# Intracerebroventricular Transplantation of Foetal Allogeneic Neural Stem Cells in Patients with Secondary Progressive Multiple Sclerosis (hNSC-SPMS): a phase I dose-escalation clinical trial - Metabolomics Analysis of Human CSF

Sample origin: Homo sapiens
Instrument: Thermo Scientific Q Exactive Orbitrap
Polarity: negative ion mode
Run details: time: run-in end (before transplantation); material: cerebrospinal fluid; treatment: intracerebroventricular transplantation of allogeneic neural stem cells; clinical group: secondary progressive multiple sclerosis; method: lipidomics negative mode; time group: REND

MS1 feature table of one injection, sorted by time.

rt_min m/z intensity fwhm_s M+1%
1.24 209.0670 1.4e4 5 -
1.24 308.1980 1.4e4 6 -
1.24 282.1464 1.2e4 4 -
1.24 441.0175 1.1e4 6 -
1.24 130.0650 9.0e3 2 -
1.24 270.2152 1.6e4 5 -
1.24 320.1977 1.1e4 5 -
1.24 279.1462 1.1e4 4 -
1.24 203.9043 1.0e4 6 -
1.25 161.0446 5.5e4 52 -
1.26 227.0037 1.8e4 4 -
1.26 251.1509 1.5e4 5 -
1.26 239.1589 1.0e4 5 -
1.26 432.1238 9.1e3 5 -
1.27 138.0661 1.1e4 9 -
1.28 281.1873 1.8e4 10 -
1.28 185.1285 1.5e4 14 -
1.28 202.1439 1.2e4 3 -
1.28 201.0778 8.7e3 3 -
1.28 327.1928 1.2e4 2 -
1.28 197.1538 1.1e4 4 -
1.29 220.9955 4.0e4 111 -
1.29 224.1285 2.1e4 24 -
1.29 182.1176 1.7e4 11 -
1.29 305.1621 1.2e4 4 -
1.29 194.9814 9.5e3 9 -
1.29 417.1924 8.3e3 3 -
1.30 148.0758 4.7e4 54 -
1.30 273.1360 1.9e4 12 -
1.30 183.1379 1.1e4 3 -
1.30 151.0600 9.3e3 5 -
1.30 150.0116 2.3e4 13 -
1.30 267.1355 2.2e4 5 -
1.30 264.1716 2.0e4 12 -
1.30 165.0853 1.2e4 10 -
1.31 344.0387 3.1e4 10 -
1.31 403.0531 2.0e4 4 -
1.31 466.1106 1.1e4 5 -
1.31 197.1172 1.0e4 3 -
1.32 143.0451 8.7e4 3 -
1.32 140.0705 7.9e4 14 -
1.32 211.1084 7.5e4 110 -
1.32 171.1382 7.3e4 52 -
1.32 207.1134 6.9e4 66 -
1.32 196.0972 3.4e4 8 -
1.32 210.1128 2.5e4 21 -
1.32 233.1292 2.3e4 25 -
1.32 168.0018 1.5e4 29 -
1.32 158.1256 1.0e4 4 -
1.32 126.9999 9.2e3 5 -
1.32 160.0870 9.1e3 7 -
1.32 193.0977 5.8e4 99 -
1.32 270.1464 3.2e4 6 -
1.32 238.9900 2.2e4 17 -
1.32 310.1775 1.9e4 5 -
1.32 218.9986 1.7e4 16 -
1.32 200.1282 1.4e4 13 -
1.32 131.0351 1.1e4 4 -
1.32 128.0340 1.0e4 9 -
1.33 447.1341 6.2e4 5 -
1.33 200.0820 2.0e4 11 -
1.33 154.0610 9.5e3 6 -
1.34 240.4471 2.4e4 2 -
1.34 376.9877 2.1e4 25 -
1.34 236.1042 1.9e4 57 -
1.34 508.1216 1.4e4 8 -
1.34 242.2210 1.3e4 12 -
1.34 301.1440 1.3e4 3 -
1.34 149.0709 8.4e4 5 -
1.34 164.0820 8.1e4 53 -
1.34 199.1083 1.9e4 27 -
1.34 277.1667 1.9e4 12 -
1.34 200.7269 1.6e4 4 -
1.34 129.0544 1.4e4 11 -
1.34 174.9537 1.3e4 15 -
1.34 133.0759 1.2e4 9 -
1.34 146.0235 1.1e4 7 -
1.35 150.0662 1.0e5 65 10
1.35 222.9329 4.2e4 8 -
1.35 223.6825 3.5e4 3 -
1.35 226.1197 2.2e4 3 -
1.35 130.0649 1.3e4 4 -
1.35 134.0711 1.3e4 6 -
1.35 146.0813 1.1e4 5 -
1.35 160.0507 1.0e4 3 -
1.36 332.0526 3.8e4 3 -
1.36 224.6762 3.3e4 5 -
1.36 179.0928 2.9e4 2 -
1.36 241.1808 2.8e4 26 -
1.36 374.9920 2.7e4 6 -
1.36 227.1651 2.3e4 61 -
1.36 201.3222 2.1e4 8 -
1.36 173.1175 1.5e4 31 -
1.36 154.1057 1.3e4 16 -
1.36 187.0973 1.1e4 3 -
1.37 241.1558 2.7e4 29 -
1.37 166.9927 2.4e4 23 -
1.37 333.0497 2.1e4 5 -
1.37 281.1873 2.0e4 4 -
1.37 361.0129 1.6e4 3 -
